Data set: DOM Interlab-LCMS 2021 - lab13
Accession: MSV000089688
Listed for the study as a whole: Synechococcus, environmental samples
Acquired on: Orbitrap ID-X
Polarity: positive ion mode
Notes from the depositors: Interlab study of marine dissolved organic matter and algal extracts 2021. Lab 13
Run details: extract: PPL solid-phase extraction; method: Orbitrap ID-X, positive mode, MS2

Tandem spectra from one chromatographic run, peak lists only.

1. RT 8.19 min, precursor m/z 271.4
193.3 [10000];
175.3 [9614];
221.3 [7959];
203.3 [7617];
107.2 [6250];
133.2 [6245];
123.2 [4236];
207.3 [3845];
179.2 [3826];
239.4 [3765];
235.4 [3162];
151.2 [3157];
161.3 [3088];
157.3 [3086];
111.2 [3071];
225.4 [2952];
69.1 [983]

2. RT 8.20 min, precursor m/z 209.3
149.2 [10000];
93.2 [7300];
209.3 [6499];
209.4 [5869];
107.2 [5308];
97.2 [4482];
149.3 [4431];
133.2 [4331];
121.2 [4207];
135.2 [3896];
81.2 [3748];
191.3 [3459];
163.3 [3330];
131.2 [3135];
109.2 [3123];
177.3 [2964];
55.1 [1653];
85.0 [1342];
69.1 [942];
127.1 [829]

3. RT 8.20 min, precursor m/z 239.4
239.4 [10000];
179.3 [9580];
221.3 [7969];
193.3 [7676];
123.2 [7417];
175.3 [6250];
133.2 [6138];
179.2 [5981];
161.3 [5889];
111.2 [5391];
109.2 [5327];
119.2 [4895];
203.3 [4866];
95.2 [4602];
137.2 [4590];
173.5 [4363];
123.2 [2074];
105.1 [1948];
55.1 [1490]

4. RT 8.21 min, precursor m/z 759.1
173.5 [10000];
759.2 [1642];
742.0 [1335];
147.2 [1248];
233.3 [1100];
335.3 [1088];
627.8 [1064];
684.1 [1050];
592.8 [1003];
215.0 [977];
175.2 [936];
135.2 [935];
580.4 [891];
655.6 [866];
211.3 [833];
262.0 [814];
159.3 [763];
197.3 [731];
143.9 [720];
134.9 [717];
153.6 [699];
127.5 [690]

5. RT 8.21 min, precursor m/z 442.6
407.6 [10000];
393.5 [7324];
425.6 [6831];
375.5 [6094];
347.5 [5239];
365.5 [3984];
389.5 [3611];
407.6 [3406];
379.6 [3389];
333.5 [3354];
329.5 [3264];
442.6 [3044];
315.4 [2893];
287.4 [2847];
361.5 [2773];
361.5 [2722]

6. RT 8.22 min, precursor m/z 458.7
423.6 [10000];
409.6 [9561];
391.5 [7397];
363.5 [7124];
441.6 [7119];
423.6 [5225];
331.4 [5132];
345.5 [4409];
349.5 [4319];
381.5 [3865];
391.6 [3760];
405.6 [3687];
303.4 [3547];
409.6 [3489];
395.6 [3469];
377.5 [3140];
458.7 [2291];
458.8 [2079];
458.7 [1908]

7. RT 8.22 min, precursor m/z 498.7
463.7 [10000];
481.7 [6455];
449.6 [6274];
431.6 [6016];
403.6 [4990];
463.6 [4829];
449.6 [4692];
445.6 [4297];
385.5 [4114];
431.6 [3767];
464.7 [3726];
463.7 [3521];
481.6 [3521];
482.7 [3323];
371.5 [3193];
417.6 [2898];
421.6 [2864];
498.7 [2781];
421.6 [2747];
445.7 [2737];
417.6 [2708];
403.5 [2683]

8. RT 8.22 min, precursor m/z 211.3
179.3 [10000];
81.2 [9951];
147.3 [9531];
151.3 [8252];
135.2 [8179];
105.2 [6069];
119.2 [5376];
133.2 [5317];
91.1 [4592];
109.2 [4207];
137.2 [4116];
173.5 [4038];
67.1 [4028];
175.3 [3906];
95.1 [3872];
123.2 [3650];
55.1 [2720];
81.1 [1694];
115.1 [1247];
123.2 [910];
129.1 [737];
69.1 [627]

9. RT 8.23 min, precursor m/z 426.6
393.5 [10000];
379.5 [9858];
411.6 [9136];
333.5 [7441];
393.6 [7065];
361.5 [6328];
351.5 [5576];
365.5 [5439];
319.4 [4385];
411.6 [4302];
301.4 [3938];
273.4 [3740];
305.4 [3684];
361.5 [3535];
333.5 [3433];
347.5 [3389]

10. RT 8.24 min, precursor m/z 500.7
467.7 [10000];
435.6 [9590];
453.6 [9180];
407.6 [6963];
449.6 [6260];
417.6 [6177];
407.5 [6133];
375.5 [5532];
468.7 [5527];
453.6 [5449];
389.5 [5215];
403.5 [5005];
393.5 [4932];
467.6 [4587];
173.5 [4521];
421.6 [4172];
379.5 [4109];
421.6 [4092];
485.7 [3713];
467.7 [3372];
486.7 [2861]

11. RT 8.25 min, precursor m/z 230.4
195.3 [10000];
137.2 [5146];
148.3 [3914];
230.4 [3542];
177.3 [2952];
121.2 [2864];
149.3 [2417];
166.3 [2080];
109.2 [1500];
176.3 [1328];
119.2 [1242];
213.4 [1220];
158.3 [1123];
212.3 [995];
81.2 [940];
82.2 [867]

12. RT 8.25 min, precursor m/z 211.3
137.2 [10000];
195.3 [5435];
109.2 [4951];
121.2 [4617];
149.3 [3354];
177.3 [3220];
107.2 [2502];
93.2 [2177];
111.2 [1709];
67.1 [1449];
135.2 [1289];
135.3 [1289];
119.2 [1277];
83.2 [1209];
95.2 [1207];
153.3 [878];
69.1 [382]

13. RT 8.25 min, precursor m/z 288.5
193.3 [10000];
175.3 [4294];
257.4 [4036];
239.4 [3757];
133.2 [2688];
221.3 [2603];
203.3 [2296];
271.4 [1958];
157.3 [1348];
121.2 [865];
123.2 [726];
147.3 [706];
91.1 [657];
69.1 [628];
125.2 [626];
95.2 [590];
93.2 [580];
101.1 [350]

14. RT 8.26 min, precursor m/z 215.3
119.2 [10000];
137.2 [8164];
165.3 [3953];
201.3 [3145];
91.1 [2322];
95.2 [2185];
147.2 [1945];
109.2 [1401];
93.2 [1205];
67.1 [820];
197.3 [625];
101.1 [551];
123.2 [374];
183.3 [299];
55.1 [298];
155.3 [262];
105.2 [254];
81.2 [213]

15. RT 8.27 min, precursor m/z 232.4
119.2 [10000];
137.2 [9331];
201.3 [7812];
165.3 [7051];
197.3 [3113];
215.3 [2893];
147.2 [2216];
183.3 [1918];
95.2 [1628];
109.2 [1409];
91.1 [1324];
93.2 [905];
101.1 [784];
155.3 [554];
67.1 [470];
123.2 [464];
232.4 [316]

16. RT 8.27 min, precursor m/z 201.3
119.2 [10000];
137.2 [8555];
201.3 [4514];
95.2 [3887];
91.1 [3259];
109.2 [2366];
93.2 [2043];
67.1 [1511];
147.2 [1301];
165.3 [1229];
101.1 [1142];
183.3 [894];
55.1 [692];
123.2 [589];
155.3 [558];
79.1 [317];
81.2 [309];
105.2 [302]

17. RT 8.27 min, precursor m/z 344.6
344.6 [10000];
229.4 [1013];
214.4 [544];
230.4 [134];
327.5 [108]

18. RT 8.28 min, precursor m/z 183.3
119.2 [10000];
137.2 [8403];
91.1 [6519];
95.2 [4797];
93.2 [3789];
123.2 [3474];
67.1 [3350];
109.2 [3152];
114.1 [2852];
165.3 [2321];
147.2 [1998];
183.3 [1846];
81.2 [1333];
55.1 [1256];
95.1 [780];
105.2 [747];
119.1 [718];
109.2 [713];
79.1 [660];
132.1 [618];
142.1 [554];
57.0 [540]

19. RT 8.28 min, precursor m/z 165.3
119.2 [10000];
91.1 [6128];
137.2 [5635];
147.2 [2439];
165.3 [2306];
67.1 [1211];
93.2 [872];
105.2 [803];
109.2 [606];
81.2 [596];
79.1 [592];
117.2 [587];
95.2 [506];
55.1 [414];
95.1 [406];
129.2 [384];
109.2 [370]

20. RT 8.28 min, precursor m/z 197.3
119.2 [10000];
137.2 [6631];
91.1 [3184];
165.3 [2976];
147.2 [2107];
93.2 [1249];
123.2 [1166];
95.2 [989];
109.2 [925];
67.1 [873];
197.3 [861];
197.3 [701];
105.2 [494];
182.3 [377];
79.1 [371];
81.2 [335]

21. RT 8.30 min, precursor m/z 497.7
463.7 [10000];
481.7 [6113];
463.6 [5884];
449.6 [5312];
431.6 [5259];
449.6 [5229];
481.6 [4670];
445.6 [4475];
403.6 [3850];
417.6 [3279];
403.5 [3225];
413.6 [3093];
431.6 [2981];
480.7 [2742];
173.5 [2739];
385.5 [2727];
421.6 [2590];
463.7 [2532];
389.5 [2522];
371.5 [2483];
462.7 [1782];
497.8 [1677]

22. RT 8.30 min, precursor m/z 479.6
479.6 [10000];
479.7 [3318];
463.7 [2329];
445.6 [2277];
89.1 [1782];
479.6 [1746];
117.2 [1675];
133.2 [1626];
479.8 [1619];
463.6 [1483];
93.2 [1414];
85.1 [1294];
105.2 [1276];
119.2 [1174];
462.6 [1171];
131.2 [1166];
445.6 [1100];
91.1 [1073];
143.2 [1068];
431.6 [1001];
445.7 [793];
462.7 [620]

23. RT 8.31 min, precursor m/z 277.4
157.2 [10000];
133.2 [2314];
129.1 [1187];
105.1 [812];
139.1 [551];
277.4 [538];
203.3 [372];
231.4 [307];
217.3 [302];
157.2 [261];
115.2 [253];
259.4 [245];
173.5 [209]

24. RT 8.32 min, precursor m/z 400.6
400.7 [10000];
365.5 [7529];
351.5 [7192];
305.4 [5723];
333.5 [5273];
383.5 [5195];
323.5 [4097];
337.5 [3630];
291.4 [3318];
245.4 [3201];
287.4 [3140];
383.5 [2922];
273.4 [2800];
351.5 [2566];
319.5 [2537];
277.4 [2363];
259.4 [2271];
400.7 [1598];
382.7 [1559]

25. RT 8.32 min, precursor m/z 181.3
153.2 [10000];
135.2 [6548];
181.3 [4824];
93.2 [3525];
111.2 [3320];
79.1 [2135];
55.1 [2045];
139.2 [1722];
107.2 [1700];
117.2 [1628];
125.2 [1453];
111.2 [1433];
91.1 [1281];
117.1 [1250];
67.1 [1228];
55.1 [966];
163.2 [843];
107.2 [837];
140.1 [461];
99.1 [287];
58.0 [262];
69.1 [254]

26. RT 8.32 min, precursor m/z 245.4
181.3 [10000];
135.2 [4927];
153.2 [4604];
93.2 [1971];
199.3 [1870];
139.2 [1700];
213.3 [840];
107.2 [701];
163.2 [626];
117.2 [554];
109.2 [533];
111.2 [503];
67.1 [480];
167.3 [409];
119.2 [383];
91.1 [354];
55.1 [259];
214.2 [210]

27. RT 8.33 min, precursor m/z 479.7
479.6 [10000];
445.6 [8169];
463.7 [7671];
479.7 [5952];
463.6 [4614];
431.6 [3628];
445.6 [3445];
445.7 [3369];
413.6 [3252];
427.6 [3030];
462.7 [2961];
479.7 [2803];
399.6 [2800];
385.5 [2771];
417.6 [2756];
479.6 [2522];
462.6 [2350];
93.2 [2316];
431.6 [2167];
119.2 [2115];
463.7 [2109];
403.6 [2097]

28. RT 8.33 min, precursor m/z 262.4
181.3 [10000];
213.3 [3452];
135.2 [3450];
153.2 [3049];
199.3 [1986];
139.2 [1104];
93.2 [884];
173.5 [687];
163.2 [515];
119.2 [421];
167.3 [382];
262.4 [366];
107.2 [338];
262.5 [319];
117.2 [284];
109.2 [270]

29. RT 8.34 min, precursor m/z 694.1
694.1 [10000];
658.1 [9258];
659.1 [5356];
173.5 [4937];
156.3 [3103];
484.8 [1411];
694.0 [1111];
466.8 [1063];
640.0 [1038];
502.8 [1031];
659.9 [933];
596.0 [633];
109.2 [626];
641.9 [623];
137.2 [594];
678.0 [575];
177.3 [553];
485.8 [550];
135.2 [547];
641.0 [531];
189.3 [522];
213.3 [522]

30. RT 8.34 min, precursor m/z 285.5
95.1 [10000];
235.4 [7319];
175.3 [4297];
177.3 [4202];
217.3 [3264];
149.2 [2939];
175.2 [2832];
285.5 [2754];
165.3 [2651];
147.2 [2517];
253.4 [2507];
207.3 [2449];
119.2 [2249];
193.3 [2235];
189.3 [2120];
99.1 [2096]

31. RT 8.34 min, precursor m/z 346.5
346.5 [10000];
176.2 [7095];
128.2 [4077];
194.3 [4014];
110.2 [2411];
328.5 [1965];
158.2 [1752];
61.1 [1729];
159.2 [1558];
329.5 [1383];
346.6 [1021];
298.5 [743];
111.2 [710];
297.4 [661];
346.6 [629];
287.4 [613];
346.5 [578];
251.4 [572];
117.2 [403]

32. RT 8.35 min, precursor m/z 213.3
181.3 [10000];
153.2 [8579];
135.2 [6587];
93.2 [3459];
139.2 [3315];
107.2 [1693];
111.2 [1562];
109.2 [1371];
163.2 [1180];
117.2 [1132];
67.1 [975];
79.1 [966];
55.1 [886];
137.2 [880];
177.3 [798];
111.2 [796];
195.3 [718]

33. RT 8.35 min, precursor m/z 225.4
225.4 [10000];
197.3 [9624];
57.1 [9141];
225.4 [4070];
125.2 [3694];
118.1 [3586];
179.3 [3582];
93.2 [3362];
107.2 [3352];
165.3 [3296];
105.2 [3071];
81.2 [2979];
161.3 [2883];
207.3 [2808];
109.2 [2625];
133.2 [2561];
225.4 [2544];
162.1 [1843];
55.1 [1550];
114.1 [1143];
117.1 [1091]

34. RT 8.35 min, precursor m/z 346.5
346.5 [10000];
176.2 [6890];
194.3 [4016];
128.2 [3225];
110.2 [2457];
159.2 [1674];
328.5 [1625];
61.1 [1610];
329.5 [1459];
158.2 [1401];
346.6 [1339];
297.4 [1028];
111.2 [852];
287.4 [845];
298.5 [800];
311.5 [753];
247.4 [729];
219.3 [725]

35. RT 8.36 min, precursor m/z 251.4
251.4 [10000];
251.4 [6167];
59.1 [4224];
191.3 [3926];
233.3 [3843];
191.3 [3049];
209.3 [2578];
145.2 [2281];
205.3 [2222];
251.4 [2164];
149.2 [2054];
135.2 [1949];
177.3 [1931];
107.2 [1890];
173.3 [1880];
131.2 [1853];
97.2 [1729];
125.1 [1516];
69.1 [707]

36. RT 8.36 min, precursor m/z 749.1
749.1 [10000];
173.5 [1902];
474.9 [1573];
146.8 [1545];
146.8 [1544];
319.5 [1534];
366.0 [1478];
689.0 [1399];
505.2 [1310];
749.2 [1304];
241.3 [1250];
579.0 [1245];
221.3 [1207];
298.0 [1203];
301.5 [1187];
385.4 [1180];
167.2 [1171];
217.3 [1164];
267.4 [1141];
134.0 [1041];
160.0 [1018];
164.8 [1013]

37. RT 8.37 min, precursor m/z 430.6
381.5 [10000];
395.6 [9976];
363.5 [7681];
303.4 [5693];
413.6 [5435];
335.5 [5024];
321.5 [4390];
367.5 [4041];
381.5 [4023];
353.5 [3967];
317.5 [3757];
349.5 [3342];
275.4 [3228];
289.4 [3159];
353.5 [3015];
345.5 [3008];
430.7 [2883];
430.7 [2299]

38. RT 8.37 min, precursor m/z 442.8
117.2 [10000];
409.6 [9556];
426.7 [9243];
409.6 [8960];
395.5 [8164];
377.5 [7539];
395.6 [6519];
427.6 [6050];
427.6 [5918];
377.5 [5415];
349.5 [5249];
349.5 [5210];
359.5 [4517];
367.5 [4441];
331.5 [4189];
175.3 [4180];
381.5 [3857]

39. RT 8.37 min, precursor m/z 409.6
393.5 [10000];
393.6 [8232];
375.6 [7563];
375.5 [7207];
409.6 [6670];
361.5 [5615];
347.5 [5420];
409.6 [5117];
331.5 [5020];
315.5 [4939];
271.4 [4695];
359.5 [4084];
361.5 [3945];
315.4 [3826];
391.6 [3721];
333.5 [3564]

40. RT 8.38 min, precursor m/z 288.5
239.4 [10000];
203.3 [2629];
121.2 [2610];
193.3 [2325];
221.3 [2227];
175.3 [1652];
179.3 [952];
111.2 [773];
137.2 [720];
101.1 [650];
211.3 [637];
157.3 [580];
185.3 [481];
167.2 [464];
240.4 [460];
123.2 [445];
109.2 [410];
85.1 [278]

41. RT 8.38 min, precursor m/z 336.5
301.4 [10000];
319.5 [9556];
255.4 [3967];
259.4 [3582];
241.4 [3228];
283.4 [1815];
273.4 [1689];
320.5 [1586];
213.3 [1544];
302.4 [1416];
259.4 [1359];
199.3 [1248];
336.5 [944];
231.4 [893];
257.4 [842];
217.3 [746]

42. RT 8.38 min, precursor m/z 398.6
381.5 [10000];
349.5 [9302];
363.5 [8062];
363.5 [8003];
303.4 [7329];
321.5 [6436];
381.6 [6357];
131.2 [5889];
335.5 [5088];
243.3 [4631];
331.4 [4622];
275.4 [4570];
261.4 [4551];
349.5 [4041];
331.5 [4031];
303.5 [3821]

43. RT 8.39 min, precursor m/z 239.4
239.4 [10000];
207.3 [6572];
179.3 [6494];
175.3 [4023];
123.2 [3933];
161.3 [3835];
121.2 [3579];
203.3 [3362];
239.4 [3323];
111.2 [3147];
193.3 [3101];
221.3 [2286];
133.2 [2231];
137.2 [1816];
123.2 [1786];
93.2 [1725];
95.1 [1616];
55.1 [1353];
101.1 [1156];
85.1 [662]

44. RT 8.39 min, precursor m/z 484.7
451.6 [10000];
419.6 [8496];
437.6 [6738];
437.6 [6196];
359.5 [4854];
451.6 [4731];
391.6 [4661];
391.5 [4597];
433.6 [4294];
405.6 [3970];
401.6 [3965];
469.7 [3628];
419.5 [3601];
131.2 [3535];
377.5 [3467];
373.5 [3408];
452.6 [3325];
451.7 [2632];
433.7 [1891]

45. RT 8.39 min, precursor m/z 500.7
465.7 [10000];
451.6 [8447];
433.6 [8193];
465.6 [7939];
433.6 [6572];
405.6 [5693];
451.6 [5542];
483.7 [5342];
447.6 [4739];
423.6 [4194];
391.5 [3982];
373.5 [3962];
415.6 [3701];
466.6 [3657];
419.6 [3640];
484.7 [3613];
401.6 [3604];
437.6 [3572];
387.5 [3474];
483.7 [3452];
500.8 [2761];
466.7 [2349]

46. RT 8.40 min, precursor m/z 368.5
262.4 [10000];
294.4 [2620];
368.5 [1516];
263.4 [1451];
333.5 [1407];
287.4 [1234];
336.5 [857];
351.5 [807];
351.5 [786];
220.3 [720];
291.4 [640];
319.4 [621];
304.4 [614];
173.5 [557];
305.4 [463];
337.5 [442];
327.4 [400];
139.2 [300]

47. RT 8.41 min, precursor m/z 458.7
423.6 [10000];
409.6 [8535];
363.5 [7778];
391.5 [6621];
423.6 [5498];
441.6 [5244];
331.4 [4753];
349.5 [4387];
391.6 [4275];
381.5 [4172];
409.6 [4004];
395.6 [3936];
405.6 [3674];
377.5 [3198];
441.6 [3123];
303.4 [3042];
458.7 [2036];
458.7 [1914]

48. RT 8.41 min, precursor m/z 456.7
421.6 [10000];
439.6 [8291];
389.5 [7881];
407.6 [7842];
361.5 [5786];
407.5 [5317];
131.2 [5107];
439.6 [5073];
361.5 [4561];
347.5 [4431];
403.6 [4421];
329.5 [4263];
389.5 [4031];
421.6 [3955];
393.6 [3906];
343.5 [3826];
456.7 [3171];
456.7 [1659]

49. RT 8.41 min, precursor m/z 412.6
395.6 [10000];
377.5 [9482];
363.5 [8145];
317.5 [5537];
345.5 [5337];
349.5 [4517];
303.4 [4031];
335.5 [3574];
377.6 [3081];
257.4 [3054];
331.5 [2966];
412.6 [2898];
285.4 [2788];
299.4 [2744];
289.4 [2686];
275.4 [2639];
412.7 [2275]

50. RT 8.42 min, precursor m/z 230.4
195.3 [10000];
123.2 [4136];
177.3 [2917];
198.3 [2908];
135.3 [2056];
149.3 [1422];
213.4 [1406];
107.2 [1159];
57.1 [1006];
170.3 [943];
72.1 [889];
121.2 [843];
93.2 [840];
167.3 [629];
159.3 [595];
137.2 [555];
189.2 [297];
128.1 [237];
157.2 [203]

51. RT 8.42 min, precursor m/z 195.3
123.2 [10000];
135.3 [6943];
195.3 [5581];
177.3 [5278];
93.2 [3547];
107.2 [3206];
149.3 [2455];
137.2 [2299];
121.2 [2191];
57.1 [2098];
95.2 [2085];
114.1 [1913];
135.2 [1836];
195.3 [1617];
159.3 [1467];
133.2 [1307];
89.1 [1285];
125.1 [525];
73.0 [480];
55.1 [378];
139.2 [317];
132.1 [314]

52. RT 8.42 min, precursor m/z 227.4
195.3 [10000];
149.2 [9541];
177.3 [6875];
167.3 [3613];
121.2 [3408];
213.3 [3179];
151.3 [3171];
209.4 [3125];
111.2 [2942];
139.2 [2812];
131.2 [2673];
93.2 [2524];
107.2 [2440];
69.1 [2112];
139.2 [2064];
125.1 [1595];
95.2 [1539];
227.4 [1444];
55.1 [697];
97.1 [687];
146.8 [499]

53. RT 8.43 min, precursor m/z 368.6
262.4 [10000];
333.5 [4956];
287.4 [4138];
351.5 [3135];
351.5 [3101];
101.2 [3057];
294.4 [2827];
368.5 [2712];
291.4 [2383];
231.3 [2035];
319.4 [1934];
337.5 [1909];
291.4 [1830];
368.6 [1793];
305.4 [1787];
273.4 [1727];
327.4 [1338]

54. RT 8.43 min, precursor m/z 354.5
337.5 [10000];
319.5 [8657];
277.4 [5835];
305.4 [5811];
291.4 [5625];
259.4 [5376];
277.4 [4568];
217.3 [4434];
245.4 [4192];
337.5 [4104];
263.4 [3860];
231.4 [3774];
217.3 [3699];
287.4 [3645];
354.5 [3601];
189.3 [3398]

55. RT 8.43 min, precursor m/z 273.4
171.3 [10000];
111.2 [6382];
111.2 [5933];
153.2 [5596];
135.2 [5225];
125.2 [5127];
107.2 [3303];
163.2 [2356];
241.3 [2252];
199.3 [1897];
181.3 [1469];
195.3 [1405];
273.4 [1305];
167.3 [1180];
93.2 [972];
109.2 [942];
215.3 [911];
175.2 [792];
111.1 [312]

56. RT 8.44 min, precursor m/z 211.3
151.3 [10000];
211.3 [5249];
151.2 [3137];
81.2 [3130];
193.3 [2942];
133.2 [2859];
107.2 [2208];
95.2 [2006];
123.2 [1692];
147.3 [1587];
105.2 [1555];
67.1 [1543];
87.1 [1450];
91.1 [1392];
135.2 [1383];
179.2 [1327];
55.1 [1240];
115.1 [710];
115.2 [594];
129.1 [488]

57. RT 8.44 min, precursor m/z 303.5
303.5 [10000];
243.4 [4978];
127.2 [4160];
303.5 [3972];
285.4 [3960];
243.3 [3608];
257.4 [3188];
201.3 [2744];
173.3 [2715];
255.4 [2654];
229.3 [2607];
177.3 [2522];
183.3 [2478];
101.2 [2325];
257.4 [2301];
303.5 [2271]

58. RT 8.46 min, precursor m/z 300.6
100.2 [10000];
286.3 [3164];
300.6 [2466];
173.5 [1534];
114.2 [1533];
283.4 [1274];
205.3 [956];
265.4 [902];
223.4 [781];
107.2 [682];
241.4 [676];
251.4 [611];
241.3 [563];
195.3 [549];
300.6 [547];
209.3 [543];
163.2 [517]

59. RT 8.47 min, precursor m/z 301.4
301.4 [10000];
286.3 [7031];
301.4 [3835];
301.5 [2925];
301.6 [2328];
100.2 [2284];
181.3 [2043];
241.4 [1920];
241.3 [1621];
255.4 [1464];
101.2 [1379];
163.2 [1315];
241.3 [1289];
209.3 [1265];
81.2 [1260];
95.2 [1224];
201.3 [1196];
107.2 [1125];
69.1 [782]

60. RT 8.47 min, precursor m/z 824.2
173.5 [10000];
824.2 [2417];
808.1 [1063];
375.1 [933];
764.6 [921];
269.9 [881];
450.6 [784];
202.6 [768];
173.3 [629];
121.2 [596];
118.2 [479];
104.8 [463];
95.6 [396];
96.3 [387]

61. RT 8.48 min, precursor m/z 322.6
322.6 [10000];
290.5 [2290];
291.5 [244];
262.5 [210];
263.4 [111];
245.4 [105]

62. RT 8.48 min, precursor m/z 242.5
242.5 [10000];
142.3 [2106];
186.4 [1057];
184.4 [462];
100.2 [278];
130.3 [181];
133.2 [127];
57.1 [120];
179.3 [109];
132.1 [47]

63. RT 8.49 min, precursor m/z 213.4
119.2 [10000];
195.3 [7798];
177.3 [7368];
135.3 [5410];
159.3 [3511];
97.2 [3408];
91.1 [3389];
111.2 [3247];
93.2 [3245];
133.2 [2383];
149.3 [2321];
137.2 [2102];
81.2 [1677];
67.1 [1637];
107.2 [1593];
79.1 [1423];
61.1 [209]
